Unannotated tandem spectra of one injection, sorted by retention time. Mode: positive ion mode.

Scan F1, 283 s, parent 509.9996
231.1758 | 58 / 261.0258 | 73 / 281.2122 | 56 / 293.2064 | 55 / 305.1211 | 59 / 311.2086 | 85 / 328.1964 | 58 / 354.9572 | 81
395.4866 | 73 / 401.1843 | 55 / 426.3009 | 61 / 433.9794 | 62 / 451.4788 | 100 / 453.9507 | 70

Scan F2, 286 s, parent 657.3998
189.0909 | 7 / 302.0851 | 6 / 354.6596 | 6 / 365.0316 | 6 / 387.2227 | 6 / 520.7817 | 6 / 579.2537 | 6 / 584.2442 | 6
620.2734 | 7 / 633.3729 | 7 / 653.3757 | 6 / 655.3578 | 10 / 655.3876 | 12 / 657.3965 | 100

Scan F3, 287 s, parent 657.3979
210.1313 | 12 / 227.1552 | 12 / 256.0566 | 14 / 265.1444 | 13 / 317.0240 | 15 / 342.2263 | 12 / 343.1372 | 15 / 353.1709 | 13
375.1155 | 14 / 455.2547 | 15 / 466.3131 | 12 / 566.9587 | 12 / 655.3705 | 22 / 657.4006 | 100

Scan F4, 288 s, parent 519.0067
208.0624 | 18 / 255.1679 | 25 / 277.1439 | 20 / 339.2706 | 37 / 368.9785 | 25 / 395.4858 | 33 / 433.4737 | 26 / 451.4971 | 30
464.2826 | 100 / 465.2863 | 33 / 486.2653 | 69 / 502.2303 | 21 / 504.2750 | 31 / 517.2930 | 30

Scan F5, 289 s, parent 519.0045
189.1649 | 23 / 200.1488 | 23 / 229.1538 | 26 / 245.1600 | 24 / 310.1559 | 25 / 339.9725 | 22 / 359.1112 | 22 / 371.1474 | 22
388.1140 | 21 / 433.4815 | 64 / 464.2792 | 100 / 486.2646 | 37 / 501.2362 | 21 / 517.3074 | 44

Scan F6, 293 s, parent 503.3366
187.1471 | 31 / 189.1621 | 11 / 205.1589 | 10 / 213.1582 | 13 / 215.1427 | 10 / 269.1871 | 11 / 301.1796 | 15 / 421.3102 | 17
439.3181 | 10 / 441.3244 | 11 / 458.3369 | 12 / 483.3076 | 12 / 501.3229 | 30 / 503.3398 | 100

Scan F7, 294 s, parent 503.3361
187.1623 | 15 / 201.1649 | 30 / 245.1570 | 18 / 385.2702 | 18 / 409.3090 | 30 / 421.3020 | 16 / 427.2899 | 24 / 439.3367 | 15
449.3091 | 17 / 457.3279 | 25 / 467.3144 | 16 / 468.3252 | 25 / 501.3206 | 69 / 503.3315 | 100

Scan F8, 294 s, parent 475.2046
194.1551 | 15 / 214.0962 | 21 / 225.0890 | 90 / 226.0894 | 16 / 246.1582 | 17 / 261.1435 | 16 / 270.0569 | 100 / 271.0573 | 25
272.0508 | 21 / 273.0584 | 16 / 282.0554 | 23 / 371.1363 | 15 / 376.0990 | 46 / 475.2002 | 15

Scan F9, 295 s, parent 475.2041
185.0972 | 22 / 202.1194 | 13 / 213.0910 | 19 / 225.0928 | 100 / 226.0957 | 19 / 252.0444 | 16 / 255.9377 | 13 / 263.1301 | 18
270.0576 | 56 / 271.0585 | 13 / 331.0875 | 12 / 376.1002 | 47 / 377.0984 | 12 / 400.9763 | 12

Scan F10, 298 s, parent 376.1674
184.0731 | 15 / 189.1681 | 8 / 213.0882 | 10 / 230.9460 | 7 / 241.1475 | 10 / 244.1125 | 100 / 245.1163 | 17 / 263.0913 | 8
268.1740 | 9 / 286.1822 | 9 / 287.0191 | 8 / 293.1848 | 7 / 320.0112 | 9 / 339.2637 | 7

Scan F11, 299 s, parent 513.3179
219.0123 | 2 / 220.1234 | 3 / 227.1755 | 3 / 255.0741 | 2 / 257.1833 | 2 / 286.1007 | 2 / 301.1079 | 2 / 303.1621 | 2
357.1760 | 2 / 401.1919 | 2 / 439.2834 | 7 / 477.0834 | 3 / 511.3158 | 2 / 513.3201 | 100

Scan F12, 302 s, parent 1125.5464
219.0554 | 38 / 263.1656 | 25 / 403.2906 | 63 / 404.3024 | 50 / 421.3095 | 31 / 431.2922 | 32 / 433.3062 | 100 / 451.3257 | 29
549.3525 | 33 / 551.3661 | 39 / 569.3774 | 41 / 570.3745 | 22 / 649.4057 | 22 / 703.3802 | 22

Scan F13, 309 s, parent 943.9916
421.1617 | 19 / 471.1658 | 15 / 480.4875 | 16 / 565.8330 | 21 / 573.5547 | 16 / 591.7358 | 16 / 595.3014 | 18 / 613.8196 | 17
683.2115 | 21 / 683.6392 | 16 / 704.2728 | 19 / 735.2912 | 17 / 923.3980 | 16 / 943.9954 | 100

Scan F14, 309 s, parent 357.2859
175.1219 | 24 / 201.1237 | 9 / 204.1414 | 12 / 213.0373 | 10 / 226.1592 | 10 / 236.0865 | 9 / 255.2515 | 9 / 271.1674 | 9
298.2334 | 74 / 299.2476 | 16 / 337.1995 | 12 / 338.3566 | 9 / 340.2650 | 16 / 357.2825 | 100

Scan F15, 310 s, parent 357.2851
175.1164 | 56 / 179.0370 | 20 / 189.1022 | 15 / 226.1261 | 19 / 251.1784 | 15 / 254.2496 | 28 / 289.1051 | 14 / 289.2108 | 17
294.2648 | 19 / 298.2351 | 98 / 299.2412 | 23 / 340.2563 | 39 / 355.4243 | 20 / 357.2833 | 100

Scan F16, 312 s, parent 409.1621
184.1175 | 16 / 190.0339 | 18 / 198.1242 | 14 / 207.0670 | 14 / 220.0846 | 15 / 245.1140 | 14 / 252.2228 | 23 / 259.1331 | 16
283.1548 | 14 / 288.0953 | 24 / 333.1759 | 27 / 387.6587 | 17 / 406.2268 | 22 / 409.1649 | 100

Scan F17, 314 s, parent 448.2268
197.1387 | 5 / 205.1498 | 4 / 224.0948 | 4 / 233.0861 | 5 / 252.0523 | 5 / 267.0889 | 7 / 285.1287 | 5 / 352.1956 | 4
362.1892 | 100 / 363.1966 | 22 / 392.2676 | 5 / 393.1923 | 5 / 399.2599 | 5 / 448.2235 | 62

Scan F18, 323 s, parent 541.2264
191.1107 | 24 / 224.1465 | 22 / 323.1880 | 21 / 324.9568 | 22 / 345.2043 | 23 / 361.1676 | 27 / 362.1559 | 21 / 363.2288 | 21
421.1813 | 100 / 422.2036 | 27 / 431.2546 | 22 / 480.1646 | 23 / 481.1998 | 62 / 541.2237 | 34

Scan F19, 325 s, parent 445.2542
184.0749 | 21 / 188.1429 | 100 / 189.1517 | 38 / 207.1567 | 32 / 224.1777 | 18 / 236.9656 | 17 / 237.0263 | 19 / 247.9142 | 14
253.1299 | 15 / 272.1864 | 17 / 273.2179 | 17 / 326.1215 | 15 / 409.3052 | 15 / 428.2620 | 16

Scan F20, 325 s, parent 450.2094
167.9852 | 20 / 188.1426 | 50 / 190.1414 | 21 / 213.1301 | 21 / 270.1460 | 19 / 281.1541 | 23 / 330.1738 | 78 / 331.1800 | 19
362.1907 | 29 / 390.1903 | 100 / 391.1893 | 60 / 393.1942 | 27 / 411.1990 | 25 / 450.2072 | 89

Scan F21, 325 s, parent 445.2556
188.1430 | 100 / 189.1483 | 15 / 209.1053 | 18 / 246.1577 | 17 / 281.1856 | 16 / 284.1922 | 15 / 303.0421 | 18 / 313.1167 | 15
335.2092 | 17 / 361.1768 | 20 / 362.1940 | 39 / 390.1933 | 15 / 411.2126 | 17 / 445.2495 | 15

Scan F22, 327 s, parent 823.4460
245.1505 | 82 / 255.1746 | 41 / 263.1630 | 92 / 281.1947 | 34 / 305.1735 | 32 / 313.2132 | 41 / 385.2932 | 39 / 415.2937 | 46
423.3241 | 39 / 433.3055 | 89 / 435.3212 | 43 / 451.3326 | 55 / 469.3273 | 100 / 615.3557 | 36

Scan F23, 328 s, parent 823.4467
185.1295 | 34 / 201.1244 | 34 / 215.1399 | 43 / 245.1576 | 32 / 263.1638 | 100 / 335.2194 | 37 / 403.3027 | 32 / 405.3166 | 33
415.2950 | 30 / 433.3115 | 84 / 434.3135 | 33 / 435.3124 | 30 / 451.3210 | 69 / 663.3641 | 44

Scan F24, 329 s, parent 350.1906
165.0666 | 11 / 188.0770 | 16 / 207.1117 | 9 / 208.1194 | 10 / 229.1634 | 9 / 273.1811 | 8 / 289.1599 | 8 / 289.2179 | 12
302.2161 | 11 / 303.1010 | 10 / 308.0948 | 9 / 331.1905 | 15 / 340.1510 | 13 / 350.1903 | 100

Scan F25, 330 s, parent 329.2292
183.1145 | 12 / 189.1104 | 12 / 202.1860 | 10 / 203.1075 | 6 / 204.1505 | 4 / 225.1286 | 12 / 247.1338 | 8 / 249.1017 | 7
271.1225 | 8 / 284.2015 | 8 / 293.1570 | 9 / 295.0662 | 6 / 327.1911 | 11 / 329.2302 | 100

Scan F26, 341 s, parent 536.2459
184.0743 | 31 / 185.0749 | 10 / 187.1472 | 10 / 197.1316 | 10 / 214.1594 | 28 / 215.1626 | 20 / 335.0305 | 11 / 356.1801 | 18
357.1897 | 17 / 416.2028 | 58 / 417.2069 | 14 / 476.2229 | 100 / 477.2350 | 11 / 536.2503 | 44

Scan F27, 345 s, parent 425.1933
191.1064 | 17 / 194.0953 | 19 / 218.1083 | 22 / 258.1277 | 15 / 261.1845 | 28 / 268.0888 | 15 / 273.0638 | 16 / 278.0796 | 25
294.2357 | 20 / 310.1169 | 15 / 341.1357 | 17 / 365.1497 | 17 / 382.2325 | 16 / 425.1938 | 100

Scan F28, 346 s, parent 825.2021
184.0722 | 65 / 213.1302 | 91 / 229.1546 | 69 / 247.1748 | 100 / 255.0639 | 61 / 287.0559 | 79 / 289.0575 | 60 / 313.1666 | 63
335.2283 | 81 / 389.3189 | 95 / 460.1128 | 55 / 562.2549 | 56 / 754.4816 | 61 / 822.0293 | 100

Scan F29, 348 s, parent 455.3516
173.1294 | 41 / 184.0712 | 35 / 187.1447 | 36 / 191.1795 | 74 / 192.1836 | 41 / 193.1183 | 41 / 199.1451 | 39 / 201.1666 | 100
203.1826 | 44 / 205.1601 | 31 / 213.1630 | 48 / 217.1939 | 28 / 219.1791 | 67 / 229.1571 | 41

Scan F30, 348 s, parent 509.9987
189.1599 | 50 / 201.0922 | 49 / 221.1107 | 54 / 222.1284 | 42 / 269.1057 | 46 / 294.1645 | 42 / 300.0831 | 51 / 365.2004 | 65
372.1456 | 47 / 393.9754 | 51 / 419.0482 | 46 / 427.3325 | 48 / 433.4737 | 100 / 456.3557 | 49

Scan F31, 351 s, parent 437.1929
172.9636 | 6 / 199.1567 | 8 / 208.1205 | 7 / 220.1038 | 9 / 242.0052 | 7 / 245.1530 | 7 / 247.0869 | 7 / 249.1778 | 9
294.0710 | 6 / 300.1160 | 6 / 333.1716 | 8 / 406.1597 | 7 / 435.3078 | 6 / 437.1972 | 100

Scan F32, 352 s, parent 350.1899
201.1790 | 3 / 228.0911 | 6 / 230.0966 | 4 / 232.1038 | 3 / 244.1113 | 5 / 245.1140 | 6 / 245.1908 | 3 / 246.1278 | 17
247.1339 | 5 / 259.1219 | 3 / 272.1344 | 3 / 273.1456 | 5 / 317.1078 | 3 / 350.1904 | 100

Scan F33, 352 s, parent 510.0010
195.1228 | 66 / 201.0132 | 67 / 201.1231 | 88 / 253.1954 | 54 / 340.0408 | 79 / 342.9999 | 57 / 343.7512 | 68 / 417.1656 | 71
433.4857 | 90 / 453.3399 | 58 / 475.3734 | 58 / 493.3275 | 100 / 495.2746 | 60 / 507.3110 | 67

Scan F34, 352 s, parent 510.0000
185.0730 | 26 / 201.0197 | 27 / 204.1417 | 28 / 233.0004 | 26 / 245.1199 | 43 / 251.0132 | 26 / 271.0628 | 29 / 360.1827 | 26
396.1206 | 24 / 398.2911 | 27 / 424.3302 | 23 / 424.4876 | 28 / 507.3066 | 100 / 507.4988 | 24

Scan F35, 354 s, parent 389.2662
187.1107 | 6 / 195.1177 | 2 / 223.1149 | 3 / 265.1590 | 100 / 266.1620 | 27 / 267.1648 | 3 / 343.2052 | 33 / 344.2086 | 12
387.2688 | 5

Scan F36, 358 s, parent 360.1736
175.1159 | 12 / 200.1372 | 9 / 225.0807 | 9 / 243.1025 | 30 / 244.1125 | 100 / 245.1147 | 13 / 256.1137 | 14 / 278.1893 | 11
313.2081 | 17 / 325.1413 | 11 / 341.1423 | 13 / 358.2235 | 15 / 358.2600 | 17 / 360.1737 | 49

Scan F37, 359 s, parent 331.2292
192.0934 | 14 / 193.0964 | 9 / 213.0782 | 13 / 221.2212 | 8 / 225.0853 | 14 / 225.1409 | 9 / 268.2618 | 100 / 269.2675 | 66
287.2304 | 11 / 293.1656 | 8 / 300.2379 | 9 / 303.1207 | 13 / 313.2191 | 17 / 327.1182 | 13

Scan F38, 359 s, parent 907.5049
184.0731 | 40 / 245.1539 | 40 / 259.0795 | 26 / 345.2069 | 32 / 403.3021 | 93 / 405.3120 | 40 / 411.3298 | 32 / 415.2993 | 74
416.3004 | 27 / 421.3098 | 100 / 422.3108 | 25 / 433.3085 | 97 / 451.3228 | 50 / 469.3333 | 29

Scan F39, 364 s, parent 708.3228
184.0745 | 14 / 266.1869 | 12 / 337.1068 | 39 / 381.1309 | 24 / 391.0464 | 10 / 409.0543 | 19 / 415.2342 | 10 / 468.2254 | 10
528.2551 | 10 / 588.2733 | 23 / 648.3008 | 44 / 649.3065 | 25 / 650.3030 | 13 / 708.3169 | 100

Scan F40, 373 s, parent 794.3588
184.0709 | 5 / 265.1902 | 5 / 292.2061 | 5 / 296.2476 | 4 / 323.2059 | 5 / 352.2353 | 6 / 412.2354 | 3 / 614.2972 | 10
674.3111 | 14 / 729.2244 | 4 / 734.3337 | 53 / 735.3397 | 17 / 761.3663 | 3 / 794.3547 | 100

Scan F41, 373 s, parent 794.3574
181.0995 | 4 / 292.2090 | 4 / 293.2107 | 7 / 352.2349 | 3 / 412.2531 | 4 / 549.2601 | 3 / 614.2888 | 7 / 674.3106 | 14
675.3139 | 6 / 693.9796 | 3 / 734.3373 | 45 / 735.3385 | 20 / 736.3381 | 12 / 794.3587 | 100

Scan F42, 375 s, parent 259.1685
188.0964 | 37 / 217.0831 | 100 / 227.0182 | 26 / 231.1022 | 87 / 232.1012 | 39 / 237.1306 | 27 / 257.1078 | 47

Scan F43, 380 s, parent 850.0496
173.1299 | 2 / 184.0746 | 6 / 281.0615 | 2 / 299.2625 | 3 / 393.1176 | 3 / 425.3424 | 5 / 537.3173 | 54 / 538.3182 | 19
539.3206 | 2 / 575.5142 | 2 / 675.9518 | 2 / 808.0024 | 100 / 809.0015 | 15

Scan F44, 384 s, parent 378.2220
182.1171 | 3 / 217.0870 | 4 / 229.1021 | 4 / 230.1015 | 12 / 243.0952 | 3 / 244.1127 | 15 / 245.1165 | 9 / 246.1197 | 4
258.1296 | 4 / 272.1436 | 3 / 286.1632 | 10 / 376.2041 | 52 / 376.3026 | 3 / 378.2215 | 100

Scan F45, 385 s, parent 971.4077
282.1259 | 10 / 328.1841 | 9 / 379.1371 | 12 / 413.3492 | 22 / 457.2308 | 11 / 488.2057 | 9 / 500.3422 | 10 / 530.2900 | 11
705.9572 | 11 / 820.8519 | 10 / 827.0942 | 13 / 911.3873 | 22 / 912.3768 | 14 / 971.4138 | 100

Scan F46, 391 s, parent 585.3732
245.1207 | 19 / 266.1752 | 75 / 282.7795 | 17 / 284.1851 | 100 / 300.2278 | 22 / 395.2149 | 17 / 482.0889 | 16 / 506.1855 | 17
506.2732 | 20 / 509.3000 | 17 / 511.3056 | 22 / 523.2412 | 23 / 536.4708 | 19 / 545.3099 | 21

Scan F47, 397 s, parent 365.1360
205.0972 | 31 / 215.0860 | 43 / 216.1132 | 15 / 234.1202 | 12 / 244.1052 | 14 / 245.1273 | 21 / 248.1976 | 13 / 284.2905 | 12
285.2946 | 13 / 325.1924 | 12 / 348.1928 | 17 / 350.1588 | 16 / 362.1878 | 39 / 363.1914 | 100

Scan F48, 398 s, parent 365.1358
192.1602 | 40 / 215.0882 | 78 / 216.0899 | 48 / 217.1212 | 34 / 230.1122 | 47 / 231.1209 | 84 / 233.0985 | 68 / 239.1753 | 42
245.1218 | 50 / 258.1335 | 38 / 329.1825 | 35 / 362.1914 | 86 / 363.1915 | 100 / 363.2904 | 61

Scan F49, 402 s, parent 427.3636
175.1198 | 14 / 181.1223 | 6 / 220.1789 | 6 / 263.1754 | 7 / 311.7285 | 6 / 322.0504 | 6 / 324.3329 | 11 / 364.3302 | 8
367.3327 | 8 / 368.3138 | 68 / 369.3097 | 19 / 371.1605 | 8 / 410.3380 | 22 / 427.3610 | 100

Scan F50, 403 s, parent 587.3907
238.1780 | 30 / 240.1978 | 19 / 256.1984 | 13 / 258.2066 | 11 / 266.1702 | 37 / 269.1886 | 12 / 276.1742 | 13 / 284.1840 | 100
286.2007 | 39 / 349.2275 | 14 / 389.2035 | 13 / 411.7360 | 12 / 449.2532 | 13 / 491.3716 | 12

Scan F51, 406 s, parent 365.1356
193.1251 | 11 / 201.1668 | 8 / 214.1716 | 7 / 231.2075 | 10 / 255.2123 | 100 / 273.2199 | 11 / 274.1555 | 7 / 282.2240 | 7
286.1577 | 24 / 287.1626 | 13 / 287.2366 | 13 / 301.2168 | 38 / 313.2014 | 9 / 365.1367 | 100

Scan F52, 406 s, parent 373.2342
181.1034 | 2 / 217.1882 | 3 / 228.2340 | 2 / 266.1254 | 2 / 268.3023 | 4 / 272.1523 | 2 / 292.3007 | 2 / 296.2925 | 2
319.0601 | 2 / 329.1415 | 2 / 329.2468 | 3 / 341.2022 | 3 / 356.3266 | 2 / 373.2321 | 100

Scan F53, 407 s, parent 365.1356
171.1151 | 20 / 199.1498 | 19 / 209.1197 | 20 / 217.1212 | 15 / 245.1532 | 11 / 255.2121 | 86 / 257.2263 | 21 / 273.2211 | 17
286.1612 | 18 / 287.2415 | 12 / 301.2154 | 25 / 349.1820 | 13 / 363.1960 | 15 / 365.1382 | 100

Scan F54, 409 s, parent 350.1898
216.0853 | 2 / 218.0958 | 9 / 219.1027 | 20 / 220.1083 | 7 / 230.0928 | 4 / 232.1199 | 2 / 244.1240 | 2 / 245.1166 | 6
246.1368 | 2 / 261.1649 | 3 / 272.1466 | 3 / 321.1183 | 2 / 348.1702 | 3 / 350.1900 | 100

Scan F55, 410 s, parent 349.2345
185.1364 | 33 / 186.9854 | 17 / 203.0839 | 30 / 203.1069 | 23 / 218.0960 | 30 / 219.1015 | 100 / 220.1226 | 17 / 225.1251 | 20
240.1211 | 23 / 258.1348 | 17 / 265.2150 | 23 / 272.1429 | 23 / 307.0323 | 17 / 341.1354 | 19

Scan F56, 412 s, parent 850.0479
184.0719 | 5 / 203.0984 | 3 / 239.1272 | 3 / 365.1370 | 16 / 366.1351 | 4 / 371.1188 | 3 / 385.1779 | 3 / 509.3191 | 5
510.3212 | 3 / 589.5193 | 4 / 675.9881 | 3 / 807.9991 | 100 / 809.0071 | 12 / 810.0014 | 4

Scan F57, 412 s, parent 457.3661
180.1125 | 19 / 187.1419 | 20 / 193.1209 | 33 / 203.1806 | 19 / 212.1239 | 18 / 219.1702 | 19 / 241.1985 | 22 / 257.2329 | 18
263.2020 | 19 / 267.2094 | 24 / 273.1735 | 19 / 287.2029 | 18 / 399.2105 | 23 / 457.3713 | 100

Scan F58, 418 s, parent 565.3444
209.1598 | 2 / 219.1140 | 2 / 262.1363 | 5 / 280.1526 | 16 / 281.1523 | 4 / 290.1712 | 4 / 308.1814 | 21 / 411.1681 | 3
478.3171 | 8 / 545.3256 | 3 / 547.3302 | 12 / 548.3560 | 4 / 563.3042 | 2 / 565.3463 | 100

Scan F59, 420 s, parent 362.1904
180.0762 | 3 / 218.0965 | 5 / 220.1110 | 3 / 229.1027 | 3 / 232.1093 | 3 / 234.1276 | 3 / 244.1138 | 5 / 246.1292 | 5
247.1269 | 4 / 257.1222 | 4 / 271.1348 | 5 / 273.1505 | 3 / 346.2359 | 3 / 362.1893 | 100

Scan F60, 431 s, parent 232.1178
175.0579 | 6 / 178.1008 | 5 / 187.1094 | 3 / 187.1483 | 4 / 188.1160 | 4 / 189.1249 | 5 / 195.0801 | 4 / 201.1259 | 7
203.1384 | 5 / 215.0851 | 5 / 217.1581 | 100 / 218.1630 | 22

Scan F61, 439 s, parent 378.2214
185.0931 | 10 / 216.0863 | 11 / 230.1003 | 18 / 232.1142 | 9 / 243.1009 | 31 / 244.1110 | 26 / 245.1128 | 9 / 246.1325 | 8
261.0135 | 9 / 272.1419 | 59 / 273.1422 | 20 / 297.1410 | 10 / 376.2068 | 21 / 378.2246 | 100

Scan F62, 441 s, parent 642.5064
258.1678 | 30 / 385.3455 | 55 / 397.3420 | 63 / 508.2385 | 35 / 536.2336 | 36 / 552.2327 | 100 / 553.2377 | 43 / 579.2309 | 33
580.2269 | 85 / 624.4982 | 31 / 639.2421 | 38 / 639.4802 | 56 / 640.2419 | 42 / 640.4802 | 54

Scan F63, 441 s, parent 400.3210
189.0619 | 46 / 212.1053 | 44 / 214.1664 | 43 / 216.0998 | 45 / 227.1920 | 52 / 245.2286 | 60 / 257.2299 | 89 / 271.2095 | 69
273.2170 | 67 / 275.2340 | 100 / 308.1146 | 47 / 320.2087 | 54 / 359.2654 | 41 / 398.2775 | 54

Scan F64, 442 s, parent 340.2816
183.1145 | 3 / 207.1178 | 3 / 213.1667 | 3 / 221.1259 | 3 / 256.2603 | 7 / 257.2688 | 3 / 258.1851 | 100 / 258.8714 | 3
259.1934 | 13 / 270.8798 | 3 / 338.2048 | 4

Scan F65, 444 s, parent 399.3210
177.1238 | 14 / 191.1759 | 20 / 196.1208 | 12 / 217.1925 | 36 / 231.1170 | 14 / 246.2273 | 13 / 256.2618 | 100 / 273.1030 | 12
320.2588 | 12 / 322.2648 | 13 / 325.1381 | 13 / 385.2176 | 12 / 397.2479 | 12 / 397.3601 | 12

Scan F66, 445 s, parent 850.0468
184.0693 | 5 / 213.1623 | 4 / 273.1783 | 3 / 299.2549 | 5 / 421.3045 | 17 / 422.3071 | 11 / 435.2033 | 3 / 543.9612 | 4
575.4896 | 6 / 589.5145 | 4 / 590.5262 | 7 / 675.9887 | 4 / 808.0046 | 100 / 809.0043 | 13

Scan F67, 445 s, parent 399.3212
191.1748 | 10 / 193.1039 | 14 / 209.0926 | 10 / 217.1492 | 9 / 219.1234 | 13 / 221.0950 | 30 / 229.1019 | 19 / 252.1829 | 10
256.2603 | 100 / 262.2112 | 17 / 268.3011 | 15 / 313.0806 | 9 / 318.2441 | 27 / 377.2680 | 9

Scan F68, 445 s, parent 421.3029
239.1763 | 5 / 251.1823 | 4 / 256.9084 | 4 / 262.1643 | 6 / 276.9772 | 5 / 306.2187 | 4 / 331.2418 | 4 / 341.2728 | 5
404.0392 | 6 / 404.0881 | 5 / 405.2317 | 4 / 405.3163 | 11 / 419.1642 | 4 / 421.3025 | 100

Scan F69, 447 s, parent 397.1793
180.1439 | 36 / 193.0995 | 100 / 197.0975 | 53 / 217.0976 | 37 / 219.0830 | 59 / 221.1013 | 67 / 222.1768 | 42 / 227.1039 | 41
229.0974 | 43 / 233.0944 | 65 / 334.2160 | 47 / 337.2002 | 60 / 361.1581 | 37 / 379.3095 | 48

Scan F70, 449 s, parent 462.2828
181.1270 | 32 / 207.1203 | 16 / 208.1314 | 31 / 215.0849 | 27 / 217.1072 | 15 / 226.1422 | 16 / 229.1180 | 16 / 241.0996 | 17
263.0965 | 16 / 290.1343 | 44 / 350.1584 | 44 / 402.2620 | 55 / 403.2611 | 20 / 462.2865 | 100

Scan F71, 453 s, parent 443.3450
184.0774 | 66 / 187.1478 | 44 / 189.0873 | 47 / 197.1334 | 51 / 209.1294 | 38 / 225.1584 | 40 / 228.1485 | 41 / 239.1732 | 49
265.1522 | 38 / 267.1743 | 49 / 285.1822 | 87 / 303.1957 | 39 / 315.2227 | 39 / 425.3385 | 100

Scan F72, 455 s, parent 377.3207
173.1283 | 11 / 211.1537 | 12 / 215.0851 | 12 / 222.1357 | 14 / 237.1694 | 21 / 252.1843 | 18 / 271.2086 | 14 / 272.1374 | 14
279.1354 | 21 / 294.1431 | 11 / 295.1865 | 16 / 307.2387 | 11 / 350.2385 | 12 / 377.3199 | 100

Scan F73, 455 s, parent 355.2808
202.9944 | 11 / 218.0365 | 11 / 244.1132 | 15 / 294.1451 | 10 / 303.1645 | 7 / 307.1784 | 18 / 323.2256 | 8 / 332.2097 | 7
336.3276 | 7 / 337.1331 | 13 / 339.2224 | 10 / 339.6802 | 4 / 355.2831 | 100

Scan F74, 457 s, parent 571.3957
181.1526 | 17 / 222.1821 | 17 / 234.0793 | 14 / 240.1986 | 26 / 245.1445 | 17 / 268.1866 | 100 / 301.1088 | 14 / 308.1447 | 21
362.3382 | 16 / 369.2394 | 15 / 410.1858 | 14 / 451.2347 | 15 / 556.2414 | 15 / 571.4017 | 20

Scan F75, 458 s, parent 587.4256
166.0886 | 25 / 167.0891 | 21 / 182.1159 | 13 / 196.0944 | 80 / 214.1062 | 100 / 232.1166 | 50 / 235.1310 | 13 / 243.0290 | 14
343.2086 | 14 / 409.3438 | 19 / 528.3252 | 17 / 584.4003 | 18 / 584.4745 | 26 / 585.4057 | 16

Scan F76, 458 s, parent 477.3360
191.0810 | 6 / 194.1038 | 6 / 197.1324 | 8 / 199.1566 | 8 / 234.0637 | 10 / 281.2091 | 6 / 325.7032 | 6 / 376.1359 | 6
399.3223 | 7 / 423.3311 | 6 / 441.3265 | 9 / 446.3318 | 6 / 474.2881 | 11 / 477.3306 | 100

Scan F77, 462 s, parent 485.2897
184.1360 | 76 / 190.1197 | 69 / 218.1142 | 74 / 232.1237 | 72 / 236.1264 | 63 / 251.1494 | 100 / 255.2169 | 72 / 262.1107 | 80
343.2152 | 70 / 366.1791 | 64 / 393.2496 | 68 / 482.2409 | 81 / 483.2634 | 74 / 483.3817 | 78

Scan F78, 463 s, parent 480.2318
208.1376 | 14 / 216.0931 | 12 / 217.1021 | 16 / 229.0975 | 19 / 244.1146 | 67 / 245.1140 | 15 / 257.1134 | 23 / 305.1522 | 17
305.1683 | 21 / 350.1590 | 25 / 351.1606 | 16 / 439.1656 | 13 / 444.3084 | 16 / 480.2332 | 100

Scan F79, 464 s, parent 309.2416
184.1735 | 34 / 185.1299 | 43 / 195.1198 | 28 / 207.1091 | 36 / 231.2086 | 16 / 239.1754 | 36 / 244.2167 | 33 / 245.0620 | 12
259.2132 | 33 / 278.2081 | 18 / 293.1198 | 24 / 293.1772 | 100

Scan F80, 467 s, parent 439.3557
187.1468 | 22 / 199.1445 | 22 / 205.1528 | 13 / 219.1405 | 14 / 231.1383 | 13 / 255.2054 | 22 / 257.1958 | 13 / 267.1662 | 13
283.2029 | 13 / 299.1966 | 17 / 300.2076 | 16 / 303.2659 | 18 / 421.3391 | 22 / 439.3557 | 100

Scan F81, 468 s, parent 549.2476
184.0806 | 3 / 225.1590 | 3 / 286.0261 | 3 / 433.2078 | 3 / 448.2166 | 4 / 461.1890 | 4 / 493.2609 | 10 / 496.3090 | 5
521.2572 | 30 / 522.2610 | 16 / 523.2522 | 6 / 545.9910 | 4 / 547.3704 | 6 / 549.2479 | 100

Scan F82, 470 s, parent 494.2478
171.1253 | 11 / 243.1038 | 13 / 244.1135 | 75 / 245.1165 | 36 / 246.0892 | 12 / 256.1113 | 28 / 257.1180 | 19 / 307.1213 | 11
342.1330 | 11 / 363.1671 | 17 / 364.1769 | 31 / 378.1725 | 12 / 492.2715 | 13 / 494.2492 | 100

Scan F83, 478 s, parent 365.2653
203.0829 | 16 / 211.1887 | 11 / 216.0912 | 19 / 217.0751 | 10 / 217.1004 | 24 / 231.0991 | 92 / 233.0980 | 10 / 237.1189 | 9
246.1245 | 100 / 247.1286 | 40 / 264.1313 | 15 / 348.1833 | 10 / 357.1141 | 9 / 363.2668 | 9

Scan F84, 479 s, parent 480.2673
183.1338 | 1 / 209.1329 | 1 / 218.0952 | 1 / 230.0919 | 1 / 241.2006 | 1 / 242.1969 | 1 / 243.1033 | 1 / 244.1113 | 14
245.1145 | 5 / 246.1252 | 3 / 355.2223 | 1 / 362.1903 | 1 / 478.2486 | 8 / 480.2673 | 100

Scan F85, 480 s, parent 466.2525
191.1854 | 3 / 244.1124 | 7 / 245.1136 | 3 / 246.1345 | 3 / 256.1107 | 3 / 311.2964 | 4 / 328.3167 | 3 / 330.1884 | 2
337.1588 | 3 / 360.1722 | 4 / 368.3537 | 12 / 449.3193 | 3 / 464.2278 | 3 / 466.2496 | 100

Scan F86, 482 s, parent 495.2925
167.9955 | 19 / 219.1004 | 21 / 219.1284 | 20 / 235.2149 | 19 / 245.1133 | 24 / 258.1478 | 28 / 323.1463 | 38 / 344.1536 | 18
359.1734 | 17 / 383.1720 | 18 / 435.2680 | 93 / 492.2683 | 100 / 493.2714 | 85 / 493.3308 | 53

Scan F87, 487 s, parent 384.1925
198.1082 | 11 / 203.1414 | 9 / 211.1400 | 10 / 224.1555 | 10 / 231.0902 | 11 / 233.0833 | 10 / 253.1944 | 10 / 258.2311 | 9
264.2317 | 13 / 282.2733 | 12 / 300.2343 | 13 / 301.2289 | 13 / 333.3141 | 15 / 382.3082 | 100

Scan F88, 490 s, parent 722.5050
274.1628 | 10 / 301.1856 | 10 / 510.4271 | 21 / 528.4194 | 48 / 542.4407 | 100 / 543.4492 | 18 / 551.5072 | 67 / 552.5026 | 29
589.4971 | 12 / 599.5104 | 13 / 600.4854 | 10 / 719.5121 | 18 / 720.4261 | 10 / 720.5182 | 13

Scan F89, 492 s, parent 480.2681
177.0916 | 2 / 179.1084 | 2 / 197.1287 | 3 / 220.1074 | 3 / 230.0958 | 2 / 244.1145 | 7 / 245.1280 | 4 / 277.1044 | 2
313.1420 | 2 / 316.1177 | 2 / 362.1891 | 3 / 367.1821 | 2 / 478.2525 | 71 / 480.2668 | 100

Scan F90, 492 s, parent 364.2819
215.0969 | 12 / 216.0849 | 16 / 220.1824 | 15 / 229.1029 | 57 / 232.0744 | 15 / 235.1174 | 11 / 258.1358 | 14 / 271.1476 | 12
284.2955 | 14 / 295.1135 | 13 / 324.1944 | 10 / 345.1608 | 12 / 362.2897 | 16 / 364.2800 | 100

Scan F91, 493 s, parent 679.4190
184.0711 | 2 / 268.1244 | 2 / 282.2809 | 5 / 287.1081 | 2 / 310.2711 | 3 / 323.1875 | 3 / 324.1872 | 3 / 335.2419 | 2
337.1004 | 3 / 338.1103 | 2 / 342.2974 | 4 / 364.2822 | 6 / 365.2755 | 2 / 679.4193 | 100

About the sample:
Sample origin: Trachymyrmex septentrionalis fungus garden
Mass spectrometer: maXis
Run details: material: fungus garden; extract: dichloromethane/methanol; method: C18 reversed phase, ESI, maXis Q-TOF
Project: NSF T septentrionalis Fungus Gardens Extracts 01
